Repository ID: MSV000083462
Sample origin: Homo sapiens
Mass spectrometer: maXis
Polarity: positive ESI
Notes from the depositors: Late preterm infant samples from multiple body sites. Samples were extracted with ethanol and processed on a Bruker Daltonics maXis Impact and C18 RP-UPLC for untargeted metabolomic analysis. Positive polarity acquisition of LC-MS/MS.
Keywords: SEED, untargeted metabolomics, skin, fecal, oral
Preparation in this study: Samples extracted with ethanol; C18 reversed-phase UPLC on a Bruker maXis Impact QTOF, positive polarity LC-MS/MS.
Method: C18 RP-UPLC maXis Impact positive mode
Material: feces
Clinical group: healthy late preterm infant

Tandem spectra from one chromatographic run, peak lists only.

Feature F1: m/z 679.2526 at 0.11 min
Very strong, 50-100%	365.1354
Strong, 20-50%	337.1046 / 366.1410
Medium, 5-20%	338.1097
Weak, 0-5%	367.1389

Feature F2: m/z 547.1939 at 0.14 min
Very strong, 50-100%	337.1040
Medium, 5-20%	233.0777 / 338.1082
Weak, 0-5%	234.0801 / 339.1115

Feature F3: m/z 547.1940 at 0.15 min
Very strong, 50-100%	337.1046
Strong, 20-50%	338.1078
Medium, 5-20%	233.0777
Weak, 0-5%	339.1119

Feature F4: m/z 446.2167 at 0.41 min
Very strong, 50-100%	86.0972 / 132.1022
Strong, 20-50%	233.0776
Medium, 5-20%	105.0321 / 133.1040 / 149.0597 / 234.0810 / 337.1053
Weak, 0-5%	70.0673 / 121.0664

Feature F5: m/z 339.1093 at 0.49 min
Very strong, 50-100%	337.1046
Strong, 20-50%	105.0336 / 163.0743
Medium, 5-20%	131.0039 / 173.0121 / 191.0225 / 197.0115 / 215.0227 / 247.0490
Weak, 0-5%	151.0101 / 155.0035 / 209.0332

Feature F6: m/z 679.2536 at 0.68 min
Very strong, 50-100%	337.1042 / 365.1359
Strong, 20-50%	366.1401
Medium, 5-20%	338.1077
Weak, 0-5%	367.1395

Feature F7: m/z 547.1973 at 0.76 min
Very strong, 50-100%	337.1045
Strong, 20-50%	338.1093
Medium, 5-20%	233.0780
Weak, 0-5%	339.1099

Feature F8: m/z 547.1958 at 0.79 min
Very strong, 50-100%	337.1049
Strong, 20-50%	338.1075
Medium, 5-20%	233.0773
Weak, 0-5%	234.0844 / 339.1125

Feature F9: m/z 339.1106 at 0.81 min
Very strong, 50-100%	337.1047
Strong, 20-50%	105.0339 / 163.0756
Medium, 5-20%	130.0872 / 131.0027 / 149.0120
Weak, 0-5%	81.0365 / 100.0402 / 167.0217 / 212.9846 / 215.0264

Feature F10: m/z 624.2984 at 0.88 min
Very strong, 50-100%	622.0294
Medium, 5-20%	378.2026 / 540.0071
Weak, 0-5%	230.1384 / 392.1906 / 393.9698 / 455.9887 / 475.9943 / 477.9903 / 558.0153 / 588.2757

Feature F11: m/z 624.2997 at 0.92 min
Very strong, 50-100%	622.0296
Medium, 5-20%	378.2032 / 540.0068
Weak, 0-5%	230.1379 / 392.1910 / 408.2147 / 426.2224 / 475.9949 / 477.9881 / 558.0175 / 588.2765 / 606.2870

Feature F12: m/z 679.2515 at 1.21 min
Very strong, 50-100%	337.1048 / 365.1369
Strong, 20-50%	366.1392
Medium, 5-20%	338.1068
Weak, 0-5%	367.1439

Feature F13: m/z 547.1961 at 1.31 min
Very strong, 50-100%	337.1051
Strong, 20-50%	338.1082
Medium, 5-20%	233.0783
Weak, 0-5%	234.0823 / 339.1093

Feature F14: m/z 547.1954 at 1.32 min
Very strong, 50-100%	337.1050
Medium, 5-20%	233.0798 / 338.1083
Weak, 0-5%	339.1098

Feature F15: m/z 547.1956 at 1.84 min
Very strong, 50-100%	337.1056
Strong, 20-50%	338.1088
Medium, 5-20%	233.0793
Weak, 0-5%	339.1129

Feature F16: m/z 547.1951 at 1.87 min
Very strong, 50-100%	337.1054
Strong, 20-50%	338.1087
Medium, 5-20%	233.0783
Weak, 0-5%	339.1095

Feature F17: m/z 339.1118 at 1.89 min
Very strong, 50-100%	337.1063
Strong, 20-50%	105.0334 / 163.0758
Medium, 5-20%	149.0122 / 215.0252
Weak, 0-5%	169.0180

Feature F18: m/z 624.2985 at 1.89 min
Very strong, 50-100%	622.0320
Medium, 5-20%	540.0091
Weak, 0-5%	263.1390 / 475.9963 / 477.9912 / 558.0175

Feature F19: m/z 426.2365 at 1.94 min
Very strong, 50-100%	125.1068 / 153.1026 / 181.0977
Medium, 5-20%	105.0336 / 126.1105 / 149.0609 / 152.9931 / 154.1071 / 155.1175 / 162.9783 / 180.9900 / 183.1131 / 197.0164 / 215.0211

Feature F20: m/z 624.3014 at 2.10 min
Very strong, 50-100%	622.0320
Medium, 5-20%	235.1451 / 263.1401 / 378.2037 / 540.0082
Weak, 0-5%	265.1560 / 293.1499 / 393.9711 / 408.2137 / 455.9896 / 475.9944 / 477.9913 / 558.0196

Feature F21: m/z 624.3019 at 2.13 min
Very strong, 50-100%	622.0314
Medium, 5-20%	235.1444 / 263.1405 / 378.2031 / 540.0071
Weak, 0-5%	265.1571 / 293.1509 / 393.9716 / 408.2133 / 477.9897 / 558.0188

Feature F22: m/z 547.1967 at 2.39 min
Very strong, 50-100%	337.1057
Strong, 20-50%	338.1084
Medium, 5-20%	233.0793
Weak, 0-5%	213.1245 / 234.0838 / 323.1978 / 339.1131

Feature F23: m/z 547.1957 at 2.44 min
Very strong, 50-100%	337.1063
Strong, 20-50%	338.1100
Medium, 5-20%	213.1224 / 233.0799
Weak, 0-5%	339.1126

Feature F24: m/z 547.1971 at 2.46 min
Very strong, 50-100%	337.1068
Medium, 5-20%	213.1242 / 233.0786 / 338.1097
Weak, 0-5%	219.0826 / 234.0836 / 339.1089

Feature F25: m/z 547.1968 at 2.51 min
Very strong, 50-100%	337.1059
Strong, 20-50%	338.1101
Medium, 5-20%	213.1237 / 233.0782
Weak, 0-5%	219.0817 / 339.1118

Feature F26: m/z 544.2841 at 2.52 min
Very strong, 50-100%	337.1070
Medium, 5-20%	213.1238 / 233.0786 / 332.1661 / 338.1073
Weak, 0-5%	191.0849 / 219.0810 / 229.1205 / 269.1722

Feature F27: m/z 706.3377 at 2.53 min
Very strong, 50-100%	365.1389
Strong, 20-50%	213.1245 / 366.1392 / 407.0606
Medium, 5-20%	327.1073 / 363.1216 / 382.1800 / 408.0682 / 409.0565 / 410.1756 / 412.1928 / 440.1859 / 476.2108 / 494.2166

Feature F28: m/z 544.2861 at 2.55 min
Very strong, 50-100%	337.1063
Medium, 5-20%	213.1239 / 233.0793 / 332.1624 / 338.1101
Weak, 0-5%	214.1293 / 219.0788 / 268.1662

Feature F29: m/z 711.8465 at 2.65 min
Very strong, 50-100%	302.1371 / 588.7979 / 589.2982
Strong, 20-50%	589.8008 / 603.8035 / 604.3063
Medium, 5-20%	182.1172 / 227.1038 / 279.1316 / 303.1400 / 307.1308 / 500.2355 / 604.8065 / 621.8164

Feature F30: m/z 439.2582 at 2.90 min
Very strong, 50-100%	152.0714
Strong, 20-50%	237.1609 / 265.1555 / 439.2578
Medium, 5-20%	153.0744 / 154.0861 / 233.0798 / 266.1595
Weak, 0-5%	105.0349 / 149.0612 / 238.1632 / 255.1342 / 293.1570 / 368.2178

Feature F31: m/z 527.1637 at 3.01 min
Very strong, 50-100%	213.1247 / 231.0560 / 249.0657
Strong, 20-50%	203.0866 / 527.1668
Medium, 5-20%	116.0723 / 149.0617 / 175.0911 / 213.0462 / 214.1282 / 215.0266 / 337.1088 / 389.0930 / 390.0920

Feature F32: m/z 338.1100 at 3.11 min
Very strong, 50-100%	105.0348 / 338.1096
Strong, 20-50%	144.0820 / 149.0161 / 149.0593 / 151.0086 / 167.0224 / 215.0256 / 235.0885
Medium, 5-20%	86.0963 / 116.0723 / 169.0191 / 197.0090

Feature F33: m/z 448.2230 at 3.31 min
Very strong, 50-100%	194.1193
Strong, 20-50%	237.1624 / 265.1562
Medium, 5-20%	105.0349 / 144.0824 / 195.1228 / 238.1640 / 259.0850 / 293.1522 / 448.2242

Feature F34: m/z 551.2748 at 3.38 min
Very strong, 50-100%	277.1570 / 337.1067 / 338.1103
Strong, 20-50%	114.0918 / 178.0880 / 247.1306 / 305.1517
Medium, 5-20%	136.0753 / 148.0616 / 233.0794 / 235.1461 / 278.1611 / 306.1543 / 339.1138

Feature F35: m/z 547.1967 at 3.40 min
Very strong, 50-100%	337.1068
Medium, 5-20%	233.0807 / 338.1098
Weak, 0-5%	114.0931 / 234.0802 / 277.1530 / 339.1150

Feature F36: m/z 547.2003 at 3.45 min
Very strong, 50-100%	337.1075
Strong, 20-50%	338.1111
Medium, 5-20%	233.0815
Weak, 0-5%	234.0827 / 339.1136

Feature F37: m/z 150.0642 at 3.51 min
Very strong, 50-100%	105.0360
Strong, 20-50%	77.0401 / 95.0501
Medium, 5-20%	106.0382
Weak, 0-5%	96.0528

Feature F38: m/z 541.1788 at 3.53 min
Very strong, 50-100%	245.0705 / 263.0815 / 541.1804
Strong, 20-50%	227.0611 / 371.0857
Medium, 5-20%	213.1243 / 246.0773 / 264.0861 / 281.0944 / 285.0701 / 389.0935 / 390.1008 / 419.1393
Weak, 0-5%	337.1088

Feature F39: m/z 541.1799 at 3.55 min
Very strong, 50-100%	245.0704 / 263.0829
Strong, 20-50%	541.1794
Medium, 5-20%	105.0341 / 213.1249 / 227.0624 / 281.0911 / 285.0667 / 337.1041 / 371.0845 / 389.0934 / 419.1448
Weak, 0-5%	246.0707 / 331.1343

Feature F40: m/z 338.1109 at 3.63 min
Very strong, 50-100%	338.1094
Strong, 20-50%	110.0731 / 149.0195 / 197.0120 / 215.0235
Medium, 5-20%	105.0345 / 151.0100 / 167.0236 / 183.0920 / 267.0511

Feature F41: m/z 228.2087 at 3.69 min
Very strong, 50-100%	105.0348 / 149.0610
Strong, 20-50%	197.0141 / 215.0242
Medium, 5-20%	95.0498 / 106.0381 / 160.9919 / 179.0027
Weak, 0-5%	77.0407 / 150.0632 / 163.0293 / 216.0289

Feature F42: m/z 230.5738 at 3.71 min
Very strong, 50-100%	105.0353 / 149.0610 / 197.0135 / 215.0243
Strong, 20-50%	179.0035
Medium, 5-20%	77.0395 / 95.0502 / 106.0387 / 150.0644 / 160.9932 / 163.0296 / 216.0281
Weak, 0-5%	181.0403 / 198.0192

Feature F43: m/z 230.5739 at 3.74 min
Very strong, 50-100%	105.0348 / 197.0140 / 215.0242
Strong, 20-50%	149.0611 / 179.0032
Medium, 5-20%	77.0398 / 95.0505 / 106.0385 / 160.9921 / 163.0305 / 181.0415 / 216.0271
Weak, 0-5%	145.0199 / 150.0647

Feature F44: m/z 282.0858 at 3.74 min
Very strong, 50-100%	105.0348 / 197.0130 / 215.0247
Strong, 20-50%	149.0602 / 179.0011
Medium, 5-20%	77.0408 / 95.0521 / 160.9909 / 163.0283 / 181.0398 / 198.0170 / 267.0549
Weak, 0-5%	106.0387 / 233.0344

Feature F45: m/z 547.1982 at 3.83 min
Very strong, 50-100%	337.1076
Strong, 20-50%	338.1120
Medium, 5-20%	233.0808
Weak, 0-5%	339.1124

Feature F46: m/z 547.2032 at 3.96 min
Very strong, 50-100%	337.1079
Medium, 5-20%	233.0808 / 338.1116 / 529.2165
Weak, 0-5%	130.0672 / 339.1150 / 370.1452 / 501.2197 / 511.2054 / 530.2204

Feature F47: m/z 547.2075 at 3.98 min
Very strong, 50-100%	337.1077
Strong, 20-50%	338.1122
Medium, 5-20%	233.0808 / 529.2153
Weak, 0-5%	130.0661 / 339.1146 / 530.2184

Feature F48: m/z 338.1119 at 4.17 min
Very strong, 50-100%	338.1125
Strong, 20-50%	105.0357 / 131.0024
Medium, 5-20%	121.0663 / 149.0124 / 167.0229 / 197.0135 / 215.0283 / 285.0704

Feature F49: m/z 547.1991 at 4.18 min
Very strong, 50-100%	337.1086
Strong, 20-50%	338.1110
Medium, 5-20%	233.0811

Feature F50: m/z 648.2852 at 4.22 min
Very strong, 50-100%	337.1085
Strong, 20-50%	648.2864
Medium, 5-20%	338.1119 / 394.1812
Weak, 0-5%	149.0615 / 156.0793 / 227.1168 / 309.0899 / 395.1853 / 549.2496 / 620.2897

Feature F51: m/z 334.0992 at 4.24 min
Very strong, 50-100%	149.0612
Strong, 20-50%	105.0345
Medium, 5-20%	150.0651
Weak, 0-5%	197.0148 / 215.0234

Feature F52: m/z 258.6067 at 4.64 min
Very strong, 50-100%	105.0352 / 215.0242
Strong, 20-50%	163.0768 / 197.0146
Medium, 5-20%	85.0290 / 95.0492 / 106.0387 / 160.9927 / 162.1153 / 164.0817 / 179.0032
Weak, 0-5%	144.1030 / 149.0137 / 233.0350

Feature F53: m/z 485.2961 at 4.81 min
Very strong, 50-100%	337.2567 / 412.2896
Strong, 20-50%	319.2461 / 413.2909 / 430.3004
Medium, 5-20%	158.0846 / 199.1510 / 209.1354 / 213.1646 / 227.1456 / 227.1809 / 241.1960 / 320.2472 / 338.2625

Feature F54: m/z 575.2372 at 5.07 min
Very strong, 50-100%	261.1126 / 337.1098 / 365.1406
Medium, 5-20%	262.1163 / 338.1120 / 366.1440 / 504.3213
Weak, 0-5%	149.0626 / 233.0782 / 285.0627 / 337.0527 / 338.0670 / 339.1174

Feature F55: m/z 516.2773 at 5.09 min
Very strong, 50-100%	244.0993
Strong, 20-50%	245.1041
Medium, 5-20%	149.0628 / 188.1098 / 216.1010 / 329.1888 / 337.2384 / 357.1873
Weak, 0-5%	105.0356 / 330.1936

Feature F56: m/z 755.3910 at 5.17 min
Very strong, 50-100%	261.1624 / 289.1584 / 354.1519 / 755.3914
Strong, 20-50%	120.0816 / 233.1682 / 277.1584 / 402.2441 / 501.2224 / 606.3420 / 614.3073 / 727.3973
Medium, 5-20%	290.1632 / 578.3422

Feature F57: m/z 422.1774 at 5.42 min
Very strong, 50-100%	263.0848
Strong, 20-50%	281.0960 / 309.0914
Medium, 5-20%	264.0888 / 282.0993 / 291.0809 / 310.0935 / 422.1784
Weak, 0-5%	180.9940 / 206.0875 / 207.0948 / 235.0898 / 376.1732

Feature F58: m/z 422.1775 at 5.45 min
Very strong, 50-100%	263.0851
Strong, 20-50%	264.0890 / 281.0946 / 309.0931
Medium, 5-20%	149.0141 / 180.9928 / 282.1022 / 310.0948 / 422.1775
Weak, 0-5%	105.0333 / 152.9978 / 162.9796 / 263.0374 / 291.0794

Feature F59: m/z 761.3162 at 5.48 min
Very strong, 50-100%	299.1434
Strong, 20-50%	475.1783
Medium, 5-20%	300.1469 / 476.1817
Weak, 0-5%	477.1836

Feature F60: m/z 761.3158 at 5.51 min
Very strong, 50-100%	299.1433 / 475.1770
Strong, 20-50%	300.1472 / 476.1797
Medium, 5-20%	445.2356
Weak, 0-5%	301.1422 / 413.3082 / 457.1670 / 477.1858 / 478.1887 / 583.2708 / 584.2729

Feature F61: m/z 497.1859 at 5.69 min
Very strong, 50-100%	497.1862
Strong, 20-50%	233.0816 / 381.0999
Medium, 5-20%	215.0268
Weak, 0-5%	163.0781 / 179.0061 / 194.1190 / 234.0814 / 261.1139 / 267.0586 / 285.0714 / 305.1025 / 337.1119 / 382.1021

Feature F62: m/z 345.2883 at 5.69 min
Very strong, 50-100%	85.0301 / 105.0356 / 163.0783
Strong, 20-50%	144.1041 / 285.2118
Medium, 5-20%	86.0326 / 164.0827 / 183.1777 / 286.2134 / 345.2876
Weak, 0-5%	106.0378 / 109.1007 / 149.0642 / 215.0249

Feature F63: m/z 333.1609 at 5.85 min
Very strong, 50-100%	149.0618
Strong, 20-50%	105.0354
Medium, 5-20%	150.0658 / 215.0265
Weak, 0-5%	106.0380 / 179.0055 / 197.0149

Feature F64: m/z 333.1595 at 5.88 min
Very strong, 50-100%	149.0619
Strong, 20-50%	105.0350
Medium, 5-20%	150.0651 / 215.0262
Weak, 0-5%	106.0403 / 197.0133

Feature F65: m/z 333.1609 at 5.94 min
Very strong, 50-100%	149.0618
Strong, 20-50%	105.0354
Medium, 5-20%	150.0647 / 215.0265
Weak, 0-5%	106.0393 / 197.0166

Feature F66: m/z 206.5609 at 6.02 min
Very strong, 50-100%	105.0362 / 197.0163
Strong, 20-50%	160.9931 / 179.0043
Medium, 5-20%	56.9700 / 77.0420 / 95.0516 / 106.0438 / 150.9856 / 169.0000 / 198.0177
Weak, 0-5%	117.0022

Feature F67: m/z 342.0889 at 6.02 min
Very strong, 50-100%	105.0357 / 149.0622
Strong, 20-50%	283.0312
Medium, 5-20%	95.0515 / 106.0396 / 150.0651 / 150.9870 / 163.0783 / 168.9975 / 195.0138 / 212.9882 / 230.9992 / 239.0040
Weak, 0-5%	265.0173

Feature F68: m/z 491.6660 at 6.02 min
Very strong, 50-100%	149.0624 / 334.1028
Strong, 20-50%	105.0357 / 475.1158
Medium, 5-20%	150.0658 / 197.0156 / 215.0264 / 267.0589 / 285.0694 / 335.1053 / 371.0874 / 389.0982 / 476.1196
Weak, 0-5%	179.0051

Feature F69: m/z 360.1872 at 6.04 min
Very strong, 50-100%	105.0357 / 149.0628
Strong, 20-50%	163.0780
Medium, 5-20%	106.0404 / 150.0664
Weak, 0-5%	164.0816

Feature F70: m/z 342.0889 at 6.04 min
Very strong, 50-100%	105.0354 / 149.0619
Strong, 20-50%	163.0782
Medium, 5-20%	95.0520 / 106.0390 / 150.9872 / 168.9975 / 195.0137 / 212.9877 / 231.0002 / 239.0036 / 265.0191 / 283.0310
Weak, 0-5%	150.0665

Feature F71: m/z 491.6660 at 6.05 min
Very strong, 50-100%	149.0624 / 334.1028
Strong, 20-50%	105.0357 / 475.1158
Medium, 5-20%	150.0661 / 197.0157 / 215.0263 / 267.0589 / 285.0692 / 335.1052 / 371.0874 / 389.0979 / 476.1195
Weak, 0-5%	179.0047

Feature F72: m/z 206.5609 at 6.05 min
Very strong, 50-100%	105.0360 / 197.0161
Strong, 20-50%	95.0519 / 179.0042
Medium, 5-20%	77.0409 / 106.0400 / 150.9855 / 160.9946 / 198.0190
Weak, 0-5%	117.0015 / 147.9864 / 165.9924 / 168.9999 / 196.9631

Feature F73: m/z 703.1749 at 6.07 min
Very strong, 50-100%	407.0641
Strong, 20-50%	408.0666 / 409.0620
Medium, 5-20%	285.0690 / 389.0542 / 391.0514
Weak, 0-5%	149.0619 / 215.0257 / 267.0575 / 371.0849 / 390.0575 / 410.0640 / 425.0767

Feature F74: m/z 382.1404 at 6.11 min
Very strong, 50-100%	382.1405
Strong, 20-50%	149.0612 / 215.0263
Medium, 5-20%	105.0338 / 197.0195 / 355.2164 / 371.0839

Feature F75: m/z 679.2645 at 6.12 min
Very strong, 50-100%	337.1107 / 365.1417
Strong, 20-50%	366.1450
Medium, 5-20%	338.1136
Weak, 0-5%	367.1496

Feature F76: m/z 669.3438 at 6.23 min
Very strong, 50-100%	337.1097 / 373.2325
Strong, 20-50%	338.1158 / 374.2345 / 391.2443
Medium, 5-20%	247.0870 / 261.1053 / 353.1029 / 355.2210 / 371.2142 / 392.2487 / 669.3371
Weak, 0-5%	339.1192 / 356.2314

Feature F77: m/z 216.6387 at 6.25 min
Very strong, 50-100%	197.0163 / 215.0260
Strong, 20-50%	105.0365 / 179.0060
Medium, 5-20%	77.0430 / 116.9996 / 160.9926

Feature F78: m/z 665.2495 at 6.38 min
Very strong, 50-100%	337.1114 / 351.1267
Strong, 20-50%	352.1291
Medium, 5-20%	338.1172 / 407.0682
Weak, 0-5%	149.0609 / 339.1190 / 371.2184 / 389.0531 / 409.0690

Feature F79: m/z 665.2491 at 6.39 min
Very strong, 50-100%	337.1108 / 351.1265
Strong, 20-50%	352.1306
Medium, 5-20%	338.1140 / 407.0610
Weak, 0-5%	149.0612 / 351.0489 / 351.1875 / 353.0909 / 353.1457 / 371.2169 / 409.0616

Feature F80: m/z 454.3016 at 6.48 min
Very strong, 50-100%	313.2811
Strong, 20-50%	314.2838
Medium, 5-20%	149.0619 / 155.0134 / 282.2843
Weak, 0-5%	85.1036 / 95.0882 / 98.9867 / 105.0350 / 216.0705 / 239.2390 / 283.2897 / 285.0729 / 315.2842

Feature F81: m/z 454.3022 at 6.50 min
Very strong, 50-100%	313.2773
Medium, 5-20%	149.0615 / 215.0310 / 282.2846 / 287.0617 / 314.2815

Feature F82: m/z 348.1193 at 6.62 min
Very strong, 50-100%	105.0361
Strong, 20-50%	149.0623 / 197.0156 / 215.0268
Medium, 5-20%	106.0394 / 150.0644 / 160.9955 / 163.0772 / 179.0061

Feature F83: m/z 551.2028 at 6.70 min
Very strong, 50-100%	149.0624
Medium, 5-20%	105.0355 / 150.0665 / 337.1136
Weak, 0-5%	149.0307 / 193.0906 / 338.1174

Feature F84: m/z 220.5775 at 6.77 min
Very strong, 50-100%	105.0358 / 197.0161 / 215.0268
Strong, 20-50%	179.0065
Medium, 5-20%	77.0401 / 95.0512 / 106.0396 / 150.9898 / 160.9949 / 216.0310
Weak, 0-5%	161.9976 / 168.9957 / 180.0077 / 198.0156

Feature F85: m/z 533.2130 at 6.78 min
Very strong, 50-100%	105.0355 / 163.0793 / 362.1364 / 503.1498
Strong, 20-50%	301.1161 / 399.1192 / 521.1596
Medium, 5-20%	149.0628 / 164.0813 / 215.0260 / 381.1088 / 400.1223 / 504.1547 / 522.1636

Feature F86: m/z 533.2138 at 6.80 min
Very strong, 50-100%	105.0356 / 163.0784 / 362.1349 / 399.1199 / 503.1486
Strong, 20-50%	301.1166 / 504.1517 / 521.1577
Medium, 5-20%	149.0633 / 164.0829 / 215.0270 / 381.1104 / 400.1224 / 522.1627

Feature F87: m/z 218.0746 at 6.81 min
Very strong, 50-100%	105.0368 / 197.0164 / 215.0264
Strong, 20-50%	95.0514 / 179.0045
Medium, 5-20%	77.0398 / 117.0040 / 150.9865 / 160.9965 / 168.9980 / 212.9899 / 216.0303

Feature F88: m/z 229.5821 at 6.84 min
Very strong, 50-100%	105.0372 / 197.0168 / 215.0260
Strong, 20-50%	179.0051
Medium, 5-20%	95.0525 / 106.0400 / 160.9949 / 198.0175 / 214.9929 / 216.0291
Weak, 0-5%	77.0426 / 163.0795

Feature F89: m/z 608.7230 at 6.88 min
Very strong, 50-100%	133.0883 / 177.1155 / 247.2113 / 451.2383
Strong, 20-50%	89.0614 / 102.0707 / 121.0680 / 144.0808 / 166.0943 / 291.2382 / 363.1867 / 407.2128 / 605.4333
Medium, 5-20%	85.1039

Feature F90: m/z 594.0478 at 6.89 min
Very strong, 50-100%	89.0620 / 133.0889 / 177.1159 / 451.2399
Strong, 20-50%	102.0697 / 121.0677 / 144.0807 / 166.0938 / 188.1067 / 247.2100 / 291.2375 / 363.1835 / 407.2168 / 495.2699

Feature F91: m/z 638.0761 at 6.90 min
Very strong, 50-100%	133.0892 / 337.2125 / 355.2248
Strong, 20-50%	89.0617 / 144.0804 / 177.1150 / 247.2106 / 291.2402 / 337.1122 / 338.2147 / 407.2115 / 451.2419
Medium, 5-20%	166.0922 / 373.2295
